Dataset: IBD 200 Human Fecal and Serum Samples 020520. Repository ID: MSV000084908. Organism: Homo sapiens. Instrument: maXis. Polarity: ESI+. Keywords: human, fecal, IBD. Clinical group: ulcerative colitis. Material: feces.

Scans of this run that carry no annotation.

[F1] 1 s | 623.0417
# Peak m/z	rel_int
540.0064	1.00
477.9891	0.38
558.0160	0.28
475.9915	0.19
393.9697	0.17
455.9865	0.16
541.0081	0.12
415.9740	0.12
413.9784	0.10
331.9533	0.09
351.9615	0.06
353.9561	0.05
289.9413	0.05

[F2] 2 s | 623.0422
# Peak m/z	rel_int
540.0063	1.00
477.9883	0.36
558.0169	0.33
455.9872	0.21
475.9930	0.20
393.9712	0.18
415.9731	0.12
541.0087	0.12
413.9765	0.11
331.9537	0.07
351.9594	0.06
353.9544	0.05
289.9456	0.05
457.9830	0.05

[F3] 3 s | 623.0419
# Peak m/z	rel_int
540.0052	1.00
477.9890	0.33
558.0149	0.30
455.9877	0.19
475.9928	0.17
393.9710	0.15
415.9724	0.12
413.9774	0.11
541.0085	0.08
331.9514	0.08
351.9584	0.05
457.9828	0.05
289.9417	0.05

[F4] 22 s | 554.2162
# Peak m/z	rel_int
143.0690	1.00
97.0274	0.79
203.0897	0.37
85.0276	0.31
154.0488	0.29
185.0802	0.23
136.0378	0.19
127.0382	0.15
145.0482	0.12
117.0541	0.12
144.0721	0.11
129.0529	0.09
127.0746	0.08
99.0434	0.08
173.0782	0.07
103.0388	0.07
109.0287	0.06
183.0868	0.05
261.0921	0.04
113.0581	0.04
98.0312	0.04
81.0324	0.04
87.0424	0.04

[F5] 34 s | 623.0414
# Peak m/z	rel_int
540.0062	1.00
477.9884	0.35
558.0158	0.29
475.9935	0.20
393.9706	0.19
455.9866	0.17
415.9707	0.14
541.0095	0.12
413.9758	0.11
331.9514	0.08
351.9590	0.06
457.9808	0.06
289.9422	0.05
559.0179	0.04
353.9570	0.04

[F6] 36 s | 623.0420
# Peak m/z	rel_int
540.0058	1.00
477.9905	0.31
558.0151	0.27
475.9937	0.17
455.9850	0.16
393.9707	0.15
415.9707	0.12
541.0082	0.11
413.9768	0.10
331.9506	0.08
457.9823	0.06
353.9556	0.06
351.9589	0.05
478.9883	0.04

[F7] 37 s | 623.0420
# Peak m/z	rel_int
540.0051	1.00
477.9893	0.41
558.0164	0.31
475.9937	0.19
393.9699	0.18
455.9865	0.17
413.9752	0.13
415.9729	0.12
541.0092	0.10
331.9522	0.06
351.9577	0.06
289.9436	0.05
457.9834	0.05
559.0197	0.05
353.9541	0.05

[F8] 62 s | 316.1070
# Peak m/z	rel_int
136.0385	1.00
108.0435	0.25
154.0488	0.20
85.0273	0.10
110.0594	0.07
178.0492	0.07
80.0490	0.07
148.0375	0.07
121.0273	0.05
137.0441	0.05
97.0288	0.04
81.0313	0.04
160.0390	0.04
69.0334	0.04
132.0435	0.03
109.0472	0.03
190.0483	0.03
92.0490	0.03
99.0447	0.03
162.0526	0.03
109.0267	0.03
146.0202	0.02
135.0311	0.02
196.0632	0.02
127.0381	0.02

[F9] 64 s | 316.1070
# Peak m/z	rel_int
136.0383	1.00
154.0496	0.23
108.0436	0.23
85.0279	0.09
178.0487	0.08
80.0479	0.07
110.0595	0.07
121.0282	0.06
97.0280	0.05
148.0382	0.05
137.0406	0.05
92.0500	0.04
109.0274	0.03
127.0364	0.03
104.0475	0.03
69.0318	0.03
135.0329	0.02
146.0244	0.02
132.0434	0.02
190.0524	0.02
160.0394	0.02
87.0441	0.02

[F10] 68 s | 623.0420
# Peak m/z	rel_int
540.0066	1.00
477.9899	0.35
558.0165	0.32
475.9959	0.19
393.9705	0.18
455.9883	0.16
415.9705	0.11
413.9745	0.11
541.0071	0.10
351.9571	0.07
333.9494	0.05
559.0220	0.05
331.9565	0.05
457.9827	0.05
395.9618	0.04

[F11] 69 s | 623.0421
# Peak m/z	rel_int
540.0051	1.00
477.9886	0.36
558.0168	0.27
393.9710	0.19
475.9932	0.18
455.9855	0.16
541.0071	0.13
415.9716	0.12
413.9761	0.12
351.9629	0.08
331.9540	0.08
289.9427	0.05
457.9846	0.05
353.9517	0.04

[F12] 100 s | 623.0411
# Peak m/z	rel_int
540.0060	1.00
477.9881	0.44
558.0186	0.34
475.9955	0.17
393.9695	0.15
415.9724	0.15
455.9876	0.14
331.9540	0.11
413.9759	0.11
541.0083	0.10
351.9605	0.07
457.9859	0.06
289.9445	0.06
478.9857	0.05
373.9662	0.04

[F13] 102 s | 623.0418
# Peak m/z	rel_int
540.0073	1.00
477.9903	0.35
558.0161	0.34
393.9689	0.19
455.9865	0.19
475.9929	0.18
415.9717	0.16
413.9755	0.12
541.0081	0.11
457.9831	0.09
331.9526	0.08
351.9607	0.06
289.9424	0.05

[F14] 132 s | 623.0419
# Peak m/z	rel_int
540.0049	1.00
477.9883	0.35
558.0164	0.31
475.9926	0.21
455.9866	0.19
393.9716	0.17
413.9770	0.13
415.9706	0.12
331.9545	0.09
541.0087	0.09
351.9575	0.08
559.0154	0.05
457.9850	0.05
291.9378	0.05
478.9877	0.05
333.9471	0.05
290.9268	0.05

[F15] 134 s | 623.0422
# Peak m/z	rel_int
540.0058	1.00
477.9895	0.35
558.0151	0.32
475.9920	0.17
393.9694	0.16
455.9854	0.15
413.9769	0.14
415.9724	0.11
541.0059	0.08
331.9509	0.08
457.9826	0.06
351.9625	0.06
289.9424	0.04

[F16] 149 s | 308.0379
# Peak m/z	rel_int
272.9960	1.00
291.0054	0.32
173.0180	0.16
171.0011	0.09
146.0054	0.08
273.9965	0.08
174.0140	0.07
70.0640	0.07
229.0077	0.06
245.0038	0.06
91.0166	0.06
146.0219	0.06
146.0945	0.05
201.0103	0.05
175.0001	0.05
188.9902	0.05
129.0433	0.04
123.0395	0.04
153.0232	0.04
175.1068	0.04
274.9967	0.04
198.9953	0.04
136.0604	0.04
56.9653	0.04
110.0701	0.04
226.9914	0.04
202.0069	0.04
160.9925	0.03

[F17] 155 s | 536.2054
# Peak m/z	rel_int
196.0593	1.00
298.0915	0.96
97.0272	0.70
154.0490	0.69
178.0492	0.64
143.0693	0.57
85.0273	0.53
280.0790	0.52
136.0383	0.37
316.1035	0.33
208.0592	0.29
262.0706	0.26
166.0488	0.24
190.0486	0.22
127.0369	0.22
299.0938	0.17
202.0483	0.16
160.0391	0.16
220.0576	0.14
185.0830	0.14
197.0614	0.14
203.0889	0.13
103.0399	0.12
145.0492	0.12
117.0536	0.11
127.0750	0.09
179.0524	0.09
281.0801	0.08

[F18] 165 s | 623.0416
# Peak m/z	rel_int
623.0334	1.00
540.0059	0.94
477.9893	0.30
558.0179	0.29
475.9920	0.16
393.9699	0.15
455.9863	0.15
541.0087	0.13
415.9733	0.11
413.9761	0.09
331.9541	0.07
457.9859	0.07
269.9345	0.05
351.9609	0.05

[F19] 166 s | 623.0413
# Peak m/z	rel_int
623.0322	1.00
540.0060	0.93
477.9899	0.40
558.0181	0.30
475.9928	0.19
455.9856	0.17
393.9699	0.17
415.9714	0.12
413.9784	0.09
541.0067	0.09
351.9600	0.07
331.9566	0.06
457.9830	0.06
395.9669	0.05
373.9677	0.04

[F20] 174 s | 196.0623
# Peak m/z	rel_int
108.0434	1.00
80.0489	0.68
136.0385	0.38
109.0482	0.07
107.0476	0.06
92.0489	0.04
110.0579	0.04
65.0387	0.03
137.0417	0.03
77.0381	0.03
178.0490	0.03
81.0317	0.03

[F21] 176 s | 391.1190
# Peak m/z	rel_int
178.0488	1.00
196.0594	0.67
136.0381	0.50
179.0520	0.10
108.0436	0.07
197.0625	0.06
152.0698	0.04
137.0408	0.04
110.0591	0.02

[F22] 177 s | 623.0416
# Peak m/z	rel_int
623.0322	1.00
540.0049	0.93
477.9876	0.36
558.0168	0.30
385.0697	0.15
393.9691	0.15
475.9924	0.13
455.9898	0.11
413.9767	0.09
415.9717	0.09
541.0045	0.09
429.0629	0.08
270.0274	0.07
351.9574	0.06
457.9825	0.06
289.9421	0.05
331.9524	0.05
395.9697	0.04

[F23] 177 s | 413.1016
# Peak m/z	rel_int
218.0411	1.00
196.0576	0.21
136.0376	0.12
178.0487	0.10
219.0484	0.09
190.0189	0.05
108.0461	0.04
166.0517	0.04
110.0704	0.04
252.0195	0.04
129.1020	0.03

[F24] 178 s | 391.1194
# Peak m/z	rel_int
178.0488	1.00
196.0593	0.65
136.0381	0.45
179.0517	0.08
197.0619	0.07
108.0431	0.04
137.0429	0.04
152.0685	0.03
195.0887	0.03

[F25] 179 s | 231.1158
# Peak m/z	rel_int
143.0724	1.00
158.0955	0.65
168.0795	0.29
130.0641	0.29
156.0792	0.25
144.0762	0.16
167.0729	0.13
154.0641	0.12
157.0877	0.12
118.0649	0.11
115.0522	0.09
146.0593	0.08
159.0985	0.08
169.0860	0.07
117.0570	0.05
155.0696	0.05
129.0679	0.03
116.0581	0.03
91.0531	0.03
128.0605	0.03
131.0701	0.03
142.0643	0.03
141.0673	0.02
103.0533	0.02

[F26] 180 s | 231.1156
# Peak m/z	rel_int
143.0720	1.00
158.0953	0.60
168.0800	0.31
130.0645	0.30
156.0792	0.18
144.0777	0.14
167.0726	0.14
154.0642	0.13
157.0866	0.10
118.0630	0.09
117.0577	0.09
115.0534	0.07
159.0979	0.06
169.0842	0.06
146.0590	0.05
131.0696	0.05
142.0648	0.05
141.0684	0.03
155.0689	0.03
129.0678	0.03
116.0615	0.03
128.0549	0.03
91.0530	0.03
172.0746	0.02

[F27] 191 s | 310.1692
# Peak m/z	rel_int
251.0904	1.00
175.0380	0.92
207.0653	0.53
147.0431	0.46
119.0478	0.29
91.0544	0.17
157.0382	0.13
252.0931	0.11
167.0673	0.09
179.0735	0.09
149.0233	0.07
208.0703	0.06
235.0606	0.06
192.0477	0.06
163.0491	0.05
236.0658	0.05
118.0425	0.05
176.0442	0.05
193.0489	0.05
188.0756	0.04
164.0464	0.04
70.0679	0.04

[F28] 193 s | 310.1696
# Peak m/z	rel_int
251.0912	1.00
175.0386	0.92
147.0424	0.48
207.0651	0.38
119.0489	0.35
252.0928	0.17
208.0673	0.15
235.0588	0.14
176.0396	0.14
157.0375	0.13
91.0523	0.13
179.0702	0.12
115.0527	0.10
191.0272	0.09
164.0463	0.09
84.0805	0.08
89.0365	0.07
200.0675	0.07
146.0303	0.06
181.0540	0.06
288.9273	0.06
117.0585	0.05
167.0937	0.05

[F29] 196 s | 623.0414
# Peak m/z	rel_int
623.0330	1.00
540.0062	0.97
477.9886	0.34
558.0159	0.31
455.9873	0.20
475.9946	0.19
393.9708	0.18
331.9517	0.11
413.9766	0.10
415.9692	0.09
541.0073	0.09
351.9606	0.08
559.0183	0.06
457.9855	0.05
289.9408	0.05
269.9341	0.04
353.9542	0.04
287.9485	0.04

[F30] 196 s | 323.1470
# Peak m/z	rel_int
178.0309	1.00
224.0397	0.12
146.0590	0.10
179.0331	0.08
150.0360	0.07
267.0784	0.07
129.1055	0.05
86.0949	0.05
180.0456	0.05
117.0560	0.04
154.0853	0.04
201.0591	0.04
177.0415	0.04
165.0388	0.03
70.0231	0.03
118.0677	0.03
164.0253	0.03
145.0594	0.03

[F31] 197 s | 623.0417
# Peak m/z	rel_int
540.0051	1.00
477.9882	0.36
558.0156	0.31
475.9932	0.21
455.9882	0.16
393.9700	0.15
413.9764	0.14
415.9725	0.13
541.0070	0.11
331.9524	0.10
351.9615	0.08
478.9795	0.05
457.9800	0.05

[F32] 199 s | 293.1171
# Peak m/z	rel_int
258.0747	1.00
259.0782	0.30
275.1038	0.18
214.0849	0.13
232.0984	0.13
230.0805	0.12
237.1062	0.08
84.0789	0.08
205.0150	0.07
276.0887	0.06
231.0827	0.06
107.0365	0.06
129.0680	0.06
174.0552	0.06
146.0592	0.05
120.0383	0.05
203.0906	0.05
117.0542	0.05
146.0933	0.05
144.0824	0.04
147.0643	0.04
84.0456	0.04
260.0824	0.04
113.0692	0.04
170.0972	0.04
186.0492	0.04

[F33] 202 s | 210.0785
# Peak m/z	rel_int
108.0435	1.00
80.0488	0.62
136.0380	0.45
84.9583	0.08
65.0386	0.06
192.0640	0.06
92.0490	0.05
93.0326	0.05
110.0584	0.05
109.0482	0.04
81.0540	0.03
77.0394	0.03
90.0341	0.03
137.0404	0.03
103.0544	0.02
109.0258	0.02
138.9631	0.02

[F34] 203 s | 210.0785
# Peak m/z	rel_int
108.0433	1.00
80.0485	0.53
136.0389	0.45
192.0649	0.09
81.0344	0.08
110.0584	0.07
164.0699	0.07
81.0515	0.06
109.0290	0.05
120.9536	0.04
121.0397	0.04
137.0406	0.04
84.9595	0.03
165.0179	0.03

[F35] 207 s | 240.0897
# Peak m/z	rel_int
162.0533	1.00
135.0302	0.66
106.0646	0.49
134.0582	0.48
79.0409	0.17
107.0370	0.16
153.0421	0.08
163.0559	0.06
180.0631	0.05
80.0411	0.04

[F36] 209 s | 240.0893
# Peak m/z	rel_int
106.0643	1.00
162.0539	0.88
134.0590	0.62
135.0300	0.61
107.0357	0.36
79.0411	0.34
153.0397	0.19
163.0578	0.09
180.0630	0.07
80.0479	0.07
136.0323	0.05
122.1037	0.05

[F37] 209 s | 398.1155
# Peak m/z	rel_int
362.0869	1.00
380.0962	0.38
363.0884	0.17
334.0930	0.12
175.0519	0.07
136.0747	0.06
120.0781	0.06
364.0955	0.05
164.0361	0.05
146.0213	0.05
319.0775	0.04
278.1025	0.04
202.0570	0.04
84.0827	0.04
267.0831	0.04
240.0973	0.04
318.0991	0.04
173.0245	0.03

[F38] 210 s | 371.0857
# Peak m/z	rel_int
205.0165	1.00
223.0264	0.85
187.0050	0.71
241.0390	0.33
132.9938	0.14
224.0301	0.12
242.0407	0.06
259.0468	0.05
84.0799	0.04
180.0993	0.04
151.0022	0.04
169.0155	0.04
206.0194	0.04
148.0745	0.04
177.0506	0.04
161.0290	0.04
164.0288	0.04
240.9763	0.04
321.0642	0.04
184.1061	0.03
176.0187	0.03
209.0725	0.03

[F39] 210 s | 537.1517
# Peak m/z	rel_int
205.0166	1.00
223.0264	0.70
241.0368	0.52
371.0774	0.22
389.0895	0.15
206.0214	0.11
187.0069	0.07
372.0817	0.06
224.0306	0.05
129.1025	0.05
188.0156	0.05
266.1118	0.04
385.2142	0.04
207.0167	0.04
259.0460	0.04
225.0323	0.04
246.0446	0.04
222.9576	0.03
169.0856	0.03
251.0884	0.03

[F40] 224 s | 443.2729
# Peak m/z	rel_int
180.1014	1.00
124.0749	0.28
86.0952	0.16
181.1047	0.16
303.1691	0.15
304.1712	0.11
121.0873	0.10
346.1468	0.08
136.0717	0.08
284.1377	0.07
130.0856	0.07
383.1451	0.06
120.0801	0.06
125.0787	0.06
233.0840	0.06
265.0890	0.06
367.0855	0.06
286.1382	0.06
304.0892	0.05

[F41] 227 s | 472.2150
# Peak m/z	rel_int
299.1013	1.00
317.1127	0.91
300.1053	0.22
281.0913	0.14
318.1152	0.14
124.0760	0.12
138.0901	0.10
335.1182	0.10
182.0762	0.07
201.1269	0.06
248.8120	0.06
301.1120	0.05
120.0810	0.05
341.1135	0.05
290.0339	0.05
86.0979	0.05

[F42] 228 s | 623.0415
# Peak m/z	rel_int
540.0064	1.00
477.9889	0.37
558.0185	0.32
475.9917	0.19
455.9873	0.15
393.9708	0.13
415.9724	0.13
331.9532	0.09
413.9774	0.09
541.0102	0.08
457.9877	0.06
289.9432	0.05
351.9669	0.05
269.9402	0.05
478.9880	0.05
353.9555	0.04
291.9378	0.04

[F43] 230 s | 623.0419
# Peak m/z	rel_int
540.0066	1.00
477.9898	0.38
558.0173	0.35
475.9940	0.22
393.9698	0.22
455.9876	0.15
413.9759	0.13
415.9702	0.13
541.0095	0.10
331.9527	0.09
351.9599	0.07
269.9373	0.05
291.9355	0.05

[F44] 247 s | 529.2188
# Peak m/z	rel_int
180.1004	1.00
227.0475	0.52
209.0351	0.40
303.1676	0.33
124.0753	0.20
228.0488	0.13
304.1737	0.08
207.0982	0.07
210.0371	0.07
181.1085	0.06
222.0601	0.06
395.2108	0.05
439.2438	0.05
181.0790	0.05
415.6991	0.05
527.1956	0.05
223.0609	0.05
100.0747	0.04
301.1563	0.04
182.1030	0.04

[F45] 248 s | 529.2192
# Peak m/z	rel_int
180.1009	1.00
227.0474	0.49
209.0392	0.25
303.1684	0.24
181.1023	0.13
124.0759	0.10
222.0596	0.09
304.1706	0.07
229.0555	0.05
358.1591	0.04
194.1034	0.04
124.1164	0.03
225.0629	0.03

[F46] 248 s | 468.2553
# Peak m/z	rel_int
344.1723	1.00
345.1755	0.23
110.0709	0.19
466.2851	0.16
283.1373	0.11
285.1633	0.08
225.1376	0.08
271.1459	0.08
160.9537	0.06
124.0862	0.06
204.1007	0.06
335.1899	0.06
420.2811	0.06
270.1395	0.06
328.1773	0.06

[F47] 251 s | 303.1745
# Peak m/z	rel_int
180.1004	1.00
124.0760	0.43
121.0888	0.32
120.0792	0.29
138.0910	0.21
96.0795	0.15
134.0979	0.10
162.0931	0.09
197.1288	0.09
147.0690	0.08
164.0653	0.06
181.0551	0.06
125.0764	0.06
81.0574	0.06
136.1113	0.06
163.0908	0.05
180.0418	0.05
129.0691	0.05
134.9998	0.05
285.1144	0.05

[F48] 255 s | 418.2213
# Peak m/z	rel_int
294.1356	1.00
295.1398	0.38
130.0650	0.11
249.1354	0.09
235.1203	0.09
234.1073	0.08
181.0570	0.07
137.0579	0.07
107.0708	0.07
124.0742	0.06
418.2239	0.06
167.0701	0.05

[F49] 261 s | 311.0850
# Peak m/z	rel_int
156.0760	1.00
108.0437	0.86
92.0490	0.62
156.0096	0.28
154.0598	0.17
173.0573	0.14
141.0520	0.11
93.0530	0.09
155.0655	0.09
230.0787	0.09
109.0454	0.08
245.1022	0.07
127.0495	0.05
157.0808	0.05
65.0389	0.05
311.0818	0.05
124.0496	0.05
125.0565	0.05
218.0228	0.04
110.0584	0.04
82.0269	0.04
174.0609	0.03
113.0565	0.03
139.0372	0.02
142.0587	0.02
128.0540	0.02
99.0540	0.02
110.0357	0.02

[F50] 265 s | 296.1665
# Peak m/z	rel_int
124.0749	1.00
285.1596	0.30
125.0823	0.21
126.0893	0.17
96.0802	0.12
283.1439	0.12
106.0628	0.11
81.0562	0.10
180.1023	0.10
110.0586	0.09
179.1020	0.09
124.0434	0.07
164.0688	0.07
225.1393	0.07
286.1639	0.06
237.1095	0.06
212.1355	0.05
269.1207	0.05
211.1190	0.05
270.1277	0.05

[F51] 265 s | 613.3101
# Peak m/z	rel_int
365.1467	1.00
366.1505	0.28
490.2327	0.21
325.1515	0.18
491.2350	0.12
321.1585	0.10
202.0812	0.09
313.1547	0.08
279.1462	0.05
367.1747	0.05
492.2440	0.05
314.1584	0.04
286.1374	0.03
322.1634	0.03
448.2599	0.03
365.0883	0.03
268.1429	0.03
569.3086	0.03
323.1389	0.03
399.1190	0.02
467.2282	0.02
326.1469	0.02
